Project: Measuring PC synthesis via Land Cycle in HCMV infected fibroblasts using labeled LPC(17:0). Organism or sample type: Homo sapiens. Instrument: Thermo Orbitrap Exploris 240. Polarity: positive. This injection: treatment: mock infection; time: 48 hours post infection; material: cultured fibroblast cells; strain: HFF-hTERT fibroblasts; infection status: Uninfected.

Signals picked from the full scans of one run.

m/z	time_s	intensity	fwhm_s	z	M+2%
331.1726	107	6.5e4	14	-	-
289.1795	107	5.9e4	8	-	-
346.9737	107	5.7e4	7	-	-
282.2038	108	2.9e5	14	-	-
245.0784	108	1.2e5	22	-	-
382.2799	108	1.2e5	29	-	-
209.1148	108	1.2e5	18	-	-
475.1573	108	8.2e4	22	-	-
906.2573	108	5.3e4	7	-	-
279.1202	108	5.0e4	6	-	-
265.1773	109	9.3e4	11	-	-
393.1886	109	5.4e4	12	-	-
251.1810	109	5.3e4	10	-	-
295.1514	109	8.8e4	18	-	-
363.2142	109	5.2e4	9	-	-
337.2220	109	5.1e4	20	-	-
261.1096	110	2.6e5	12	-	-
425.3108	110	1.8e5	26	1	-
281.1359	110	1.1e5	10	-	-
398.2748	110	1.0e5	26	-	-
277.1407	110	9.3e4	21	-	-
431.0948	110	8.7e4	16	-	-
359.1829	110	7.9e4	14	-	-
283.2072	110	7.7e4	11	-	-
217.0811	110	7.5e4	31	-	-
293.1723	110	7.2e4	11	-	-
205.1223	110	5.3e4	16	-	-
283.1878	110	5.2e4	7	-	-
271.1903	111	1.1e5	6	-	-
269.1358	111	9.5e4	21	-	-
505.3346	111	7.8e4	9	-	-
243.0758	111	5.5e4	5	-	-
265.1409	112	1.5e5	20	-	-
239.1253	112	1.1e5	23	-	-
279.1564	112	7.8e4	21	-	-
255.1570	112	7.6e4	22	-	-
435.2351	112	6.5e4	8	-	-
309.1673	112	5.8e4	21	-	-
263.1639	112	5.3e4	10	-	-
345.2035	113	3.1e5	9	1	-
319.1514	113	2.3e5	21	-	-
441.2246	113	2.2e5	22	1	-
361.1984	113	1.9e5	16	-	-
251.1253	113	1.5e5	27	-	-
223.1305	113	1.5e5	15	-	-
253.1409	113	1.1e5	13	-	-
377.1934	113	8.2e4	19	-	-
291.1565	113	6.3e4	16	-	-
349.1621	113	5.0e4	9	-	-
331.1895	113	5.0e4	7	-	-
440.2120	114	3.1e5	6	1	-
255.1590	114	1.1e5	8	-	-
507.1988	114	1.1e5	4	-	-
309.2032	114	9.8e4	9	-	-
247.1692	114	8.9e4	29	-	-
606.2907	114	7.2e4	26	-	-
307.1876	114	7.1e4	15	-	-
247.1071	114	6.7e4	14	-	-
225.1462	114	6.2e4	16	-	-
365.1934	114	5.0e4	8	-	-
372.2433	114	3.1e5	30	1	-
254.2113	114	1.5e5	6	-	-
294.2038	114	1.4e5	4	-	-
447.2928	114	1.4e5	13	-	-
317.1358	114	1.4e5	15	-	-
207.1743	114	1.1e5	19	-	-
239.1622	114	7.4e4	17	-	-
274.2739	115	2.0e5	6	-	-
333.1670	115	1.7e5	6	-	-
368.2644	115	1.5e5	26	-	-
237.1461	115	1.4e5	24	-	-
209.1172	115	1.4e5	26	-	-
605.3273	115	8.8e4	13	1	-
267.1566	115	8.5e4	26	-	-
251.1634	115	8.2e4	19	-	-
283.1514	115	7.9e4	23	-	-
299.1617	115	7.2e4	7	-	-
287.1641	115	6.6e4	22	-	-
824.3171	115	6.0e4	13	-	-
418.1969	115	5.3e4	6	-	-
307.1906	115	5.2e4	14	-	-
235.1313	115	5.0e4	10	-	-
311.1854	116	1.6e5	9	-	-
277.1797	116	1.5e5	19	-	-
321.2060	116	1.1e5	18	-	-
206.1306	116	1.0e5	5	-	-
221.1171	116	9.1e4	7	-	-
251.1642	116	7.1e4	25	-	-
279.1592	116	7.1e4	21	-	-
309.1267	116	7.0e4	14	-	-
207.1379	116	6.5e4	32	-	-
219.1379	116	6.3e4	19	-	-
387.1802	116	6.2e4	17	-	-
263.2004	116	5.4e4	10	-	-
434.6908	116	5.3e4	7	-	-
514.3009	116	5.1e4	20	-	-
767.5752	117	1.4e5	8	-	-
484.2692	117	1.3e5	5	-	-
757.6644	117	1.2e5	7	-	-
267.1953	117	8.8e4	12	-	-
295.1903	117	8.1e4	19	-	-
771.5696	117	7.9e4	4	-	-
223.1692	117	7.5e4	30	-	-
329.0050	117	6.7e4	18	-	-
722.4860	117	6.5e4	5	-	-
758.6258	117	6.3e4	12	-	-
752.7090	117	6.2e4	7	-	-
293.1744	117	6.1e4	9	-	-
319.1901	117	6.0e4	11	-	-
269.1744	117	5.9e4	3	-	-
219.1743	117	5.4e4	22	-	-
273.1849	117	5.4e4	35	-	-
763.5812	117	5.2e4	7	-	-
237.1115	117	5.1e4	15	-	-
1014.2757	117	5.1e4	6	-	-
228.1958	117	5.0e4	12	-	-
323.1852	118	1.8e5	3	-	-
773.4919	118	1.2e5	6	-	-
337.1621	118	1.0e5	7	-	-
291.1954	118	9.8e4	24	-	-
764.6170	118	9.5e4	5	-	-
759.6615	118	7.9e4	7	-	-
209.1536	118	7.8e4	21	-	-
327.0080	118	7.4e4	14	-	-
360.2016	118	5.7e4	8	-	-
201.1638	118	5.4e4	6	-	-
239.1642	118	5.4e4	23	-	-
486.6581	118	5.1e4	8	-	-
397.2585	119	1.3e5	12	-	-
484.2883	119	1.0e5	9	-	-
303.1954	119	9.9e4	35	-	-
470.3322	119	8.4e4	23	-	-
760.6228	119	7.8e4	11	-	-
349.1984	119	7.5e4	11	-	-
426.3061	119	6.6e4	25	-	-
750.7117	119	5.9e4	6	-	-
483.2917	119	5.4e4	5	-	-
282.1781	119	5.0e4	22	-	-
440.2813	119	5.0e5	20	1	-
501.3826	119	3.1e5	30	-	-
818.3584	119	2.9e5	30	1	14
341.1959	119	2.8e5	15	1	-
414.2850	119	1.9e5	11	1	-
265.1798	119	1.8e5	8	-	-
445.2368	119	1.6e5	22	1	-
439.2848	119	1.5e5	6	-	-
351.2377	119	1.4e5	25	-	-
221.1536	119	8.1e4	20	-	-
317.1745	119	7.8e4	7	-	-
259.1691	119	7.6e4	21	-	-
706.3064	119	7.4e4	28	-	-
209.0597	119	6.8e4	25	-	-
305.1739	119	6.5e4	8	-	-
309.2062	119	6.0e4	13	-	-
602.4471	119	5.9e4	16	-	-
235.1692	120	2.3e5	111	-	-
285.1332	120	1.9e5	20	-	-
323.1854	120	1.8e5	19	-	-
412.2905	120	1.4e5	24	1	-
483.3525	120	1.1e5	16	-	-
263.1641	120	8.4e4	6	-	-
556.4053	120	7.0e4	31	-	-
559.4243	121	5.4e5	25	-	-
287.2005	121	1.5e5	25	-	-
255.1591	121	1.2e5	17	-	-
281.1019	121	1.1e5	18	-	-
237.1848	121	8.6e4	16	-	-
261.1848	121	8.4e4	26	-	-
610.5632	121	6.9e4	7	-	-
289.1798	121	6.3e4	20	-	-
323.2216	121	5.5e4	26	-	-
219.0968	121	5.2e4	9	-	-
277.1436	122	1.3e5	20	-	-
233.1536	122	6.7e4	28	-	-
297.1669	123	7.2e4	29	-	-
245.1535	123	5.0e4	16	-	-
218.1539	123	8.0e4	28	-	-
257.1536	123	5.7e4	24	-	-
542.3978	124	5.4e4	14	-	-
498.3635	124	5.3e4	25	-	-
305.2110	125	1.6e5	26	-	-
572.4002	125	9.4e4	27	-	-
271.1692	125	8.4e4	34	-	-
221.1171	125	8.0e4	7	-	-
337.2009	125	6.5e4	25	-	-
236.1726	125	5.3e4	18	-	-
321.1670	126	9.0e4	15	-	-
478.3162	126	6.4e4	39	-	-
345.2063	126	5.5e4	21	-	-
281.1747	127	1.1e5	6	-	-
560.4272	127	1.0e5	22	-	-
275.2004	127	8.1e4	54	-	-
413.2170	127	6.8e4	24	-	-
630.4420	127	6.4e4	29	-	-
267.1955	128	8.5e4	16	-	-
541.3945	130	1.4e5	27	-	-
599.4362	130	7.1e4	22	-	-
343.2955	130	6.1e4	10	-	-
227.1278	130	6.0e4	21	-	-
614.4470	130	5.6e4	22	-	-
528.3742	131	8.3e4	22	-	-
249.1824	132	1.0e5	32	-	-
249.1849	132	8.3e4	25	-	-
281.1748	132	7.6e4	9	-	-
209.1900	134	3.4e5	33	1	-
338.2537	134	7.5e4	19	-	-
586.4159	134	6.3e4	24	-	-
273.0909	135	1.2e5	43	-	-
253.1798	135	5.5e4	27	-	-
277.1798	137	9.4e4	13	-	-
285.0943	137	8.2e4	25	-	-
363.2318	137	6.6e4	30	-	-
253.2162	137	6.5e4	49	-	-
660.4889	139	5.3e4	28	-	-
409.2373	140	1.1e5	28	1	-
599.1159	140	6.0e4	9	-	-
676.5106	140	5.7e4	21	-	-
281.1747	140	5.1e4	7	-	-
322.1800	141	1.1e5	22	-	-
294.1851	142	5.5e4	21	-	-
556.2751	143	1.4e5	23	1	-
234.1619	143	6.5e4	31	-	-
252.1230	143	6.0e4	21	-	-
577.1338	143	5.9e4	21	-	-
594.1605	144	1.1e5	30	-	-
209.1171	144	8.6e4	12	-	-
309.2063	144	5.1e4	12	-	-
233.1899	146	5.1e4	23	-	-
431.2192	146	9.6e4	31	-	-
307.2267	147	1.0e5	30	-	-
289.2161	149	1.6e5	43	-	-
267.1226	150	2.4e5	9	-	-
251.2005	150	9.2e4	58	-	-
271.2056	151	7.9e4	30	-	-
327.0780	151	5.5e4	25	-	-
484.2541	151	5.3e5	24	1	-
395.2065	152	6.8e4	22	-	-
221.1172	153	1.3e5	45	1	-
732.5464	154	2.8e5	24	1	-
277.1798	154	1.6e5	15	1	-
285.1848	155	7.4e4	30	1	-
269.1899	158	6.2e4	27	-	-
299.1615	158	5.8e4	35	-	-
357.1470	160	1.0e5	40	-	-
209.1172	160	8.0e4	27	-	-
390.1701	161	8.5e4	32	-	-
516.2434	165	3.4e5	53	-	-
277.1797	169	1.2e5	10	-	-
790.5880	169	1.0e5	25	1	-
237.1849	169	9.1e4	20	-	-
283.0786	170	5.9e4	21	-	-
200.2009	174	3.6e5	26	-	-
315.1954	176	8.6e4	30	1	-
517.2468	179	1.4e5	49	-	-
201.2042	180	7.3e4	35	-	-
346.1882	181	6.5e4	36	-	-
345.1849	184	2.3e5	37	-	-
301.1409	188	1.2e5	26	1	-
708.4889	188	6.8e4	29	1	-
664.4630	189	7.2e4	26	1	-
620.4367	193	7.4e4	26	-	-
293.2084	194	7.2e4	58	-	-
576.4106	194	7.0e4	29	-	-
200.2009	199	3.0e5	16	-	-
532.3844	199	5.7e4	22	1	-
374.3628	202	7.3e4	47	-	-
371.1627	205	8.4e4	53	-	-
209.1172	213	7.9e4	49	-	-
500.2772	217	8.5e4	53	-	-
330.2144	236	1.0e5	25	-	-
494.3241	238	1.9e5	47	-	-
330.3366	239	2.6e5	46	-	-
273.2212	240	8.0e4	34	-	-
329.2111	242	4.5e5	25	-	-
403.2327	243	1.2e5	22	-	-
331.3399	243	6.9e4	45	-	-
291.2318	244	9.6e4	30	-	-
504.3530	244	6.2e4	17	-	-
425.2146	246	1.6e5	22	1	-
329.1594	246	6.1e4	22	-	-
678.4782	246	5.8e4	17	-	-
482.3240	248	6.6e4	22	-	-
495.3274	248	6.5e4	24	-	-
385.1784	251	7.9e4	22	-	-
522.3189	252	1.6e5	24	-	-
568.3395	252	9.6e4	21	-	-
386.2771	252	7.4e4	20	-	-
302.3053	252	6.0e4	26	-	-
286.3103	252	5.9e4	9	-	-
510.2565	252	5.7e4	17	-	-
283.2630	252	5.3e4	26	-	-
361.2737	253	2.5e5	24	-	-
225.2213	253	7.7e4	19	-	-
571.2599	253	6.8e4	14	-	-
548.2746	255	3.8e5	25	1	-
546.2566	255	3.5e5	24	-	-
570.2565	255	1.8e5	18	-	-
490.2928	255	9.2e4	22	-	-
275.2368	255	5.6e4	29	-	-
544.3396	256	3.5e5	20	-	-
503.2961	256	3.0e5	25	1	-
385.2737	256	2.4e5	24	-	-
362.2770	256	7.5e4	24	-	-
471.3792	256	7.5e4	16	-	-
540.2397	256	5.4e4	10	-	-
614.2437	256	5.3e4	18	-	-
390.3578	257	2.7e5	24	1	-
527.2961	257	2.1e5	26	1	-
390.1700	257	8.9e4	12	-	-
608.2270	257	5.8e4	19	-	-
688.5199	257	5.2e4	12	-	-
547.2600	257	9.2e4	20	-	-
295.2241	257	9.2e4	27	-	-
520.3397	257	8.2e4	27	1	-
509.3429	258	1.5e5	25	-	-
372.1594	258	1.2e5	13	-	-
545.3430	258	9.6e4	21	-	-
466.2927	259	1.6e5	17	1	-
644.4940	259	7.3e4	13	1	-
790.5877	259	5.7e4	21	-	-
555.2909	261	1.1e5	18	-	-
513.3710	261	1.0e5	23	-	-
600.4679	261	9.9e4	12	-	-
512.2746	261	6.5e4	19	1	-
273.0909	262	1.9e5	16	1	-
311.1793	262	1.7e5	18	1	-
488.2746	262	1.2e5	17	-	-
746.5619	262	5.1e4	17	-	-
508.3396	262	5.7e5	23	-	-
530.2876	262	5.6e5	17	1	-
572.3344	262	4.0e5	18	1	-
293.2085	262	6.9e4	6	-	-
575.2547	262	6.3e4	17	-	-
316.3209	262	6.0e4	18	-	-
554.2874	263	3.7e5	16	-	-
316.1776	263	1.7e5	14	-	-
576.2693	263	1.6e5	16	-	-
596.3344	263	1.2e5	18	-	-
598.2514	263	9.0e4	18	-	-
700.2516	263	5.1e4	26	-	-
552.2696	264	3.1e5	16	1	-
388.2928	265	5.9e4	24	-	-
360.3624	265	5.8e4	16	-	-
315.1743	266	6.0e5	14	-	-
528.3083	266	5.3e5	17	1	-
228.2321	266	3.2e5	21	1	-
574.2514	266	1.9e5	17	-	-
389.2687	266	1.4e5	17	-	-
572.2722	266	1.2e5	15	-	-
614.4834	266	1.2e5	25	-	-
298.3103	266	9.9e4	19	1	-
512.4155	266	7.4e4	16	-	-
337.1562	266	7.1e4	14	-	-
454.2928	266	6.3e4	16	-	-
569.3083	266	5.1e4	18	-	-
245.2263	267	9.4e4	20	-	-
556.4417	267	1.1e5	14	1	-
548.3346	267	8.2e4	21	-	-
550.2903	268	2.4e5	19	1	-
387.2894	268	1.7e5	18	-	-
570.3551	268	8.9e4	20	1	-
702.5355	268	7.9e4	11	-	-
897.4655	269	1.3e5	8	-	-
658.5096	271	8.6e4	30	1	-
424.3632	271	8.2e4	10	-	-
494.2877	271	6.8e4	16	-	-
372.3279	271	5.5e4	11	-	-
896.4623	271	2.3e5	8	-	-
536.3346	271	1.9e5	16	1	-
526.4311	271	1.5e5	22	-	-
570.4573	271	1.4e5	22	1	-
580.3606	271	9.3e4	18	-	-
696.4441	271	6.1e4	16	-	-
336.3260	272	1.8e5	12	-	-
572.4366	272	1.0e5	9	-	-
468.3894	272	7.1e4	12	-	-
446.4203	273	1.6e5	12	-	-
482.4050	273	1.5e5	22	-	-
255.2107	273	7.3e4	15	-	-
426.3577	273	6.3e4	16	-	-
490.2282	273	5.6e4	12	-	-
402.3941	274	4.3e5	12	1	-
556.3030	274	1.7e5	14	1	-
325.2348	274	1.6e5	13	-	-
285.2423	274	1.5e5	12	1	-
415.2842	274	6.9e4	14	-	-
376.3185	274	5.1e4	12	-	-
359.3712	275	4.2e5	12	-	-
546.3552	275	3.7e5	12	-	-
648.4230	275	3.1e5	26	-	-
363.2893	275	2.2e5	14	-	-
594.3762	275	1.6e5	15	-	-
598.3500	275	1.0e5	12	1	-
363.3104	275	5.2e4	16	-	-
438.3789	276	3.6e5	18	1	-
339.2892	276	2.6e5	13	1	-
578.2850	276	9.0e4	11	1	-
528.4106	276	8.3e4	132	-	-
214.0402	276	6.6e4	12	-	-
762.2173	276	5.3e4	7	-	-
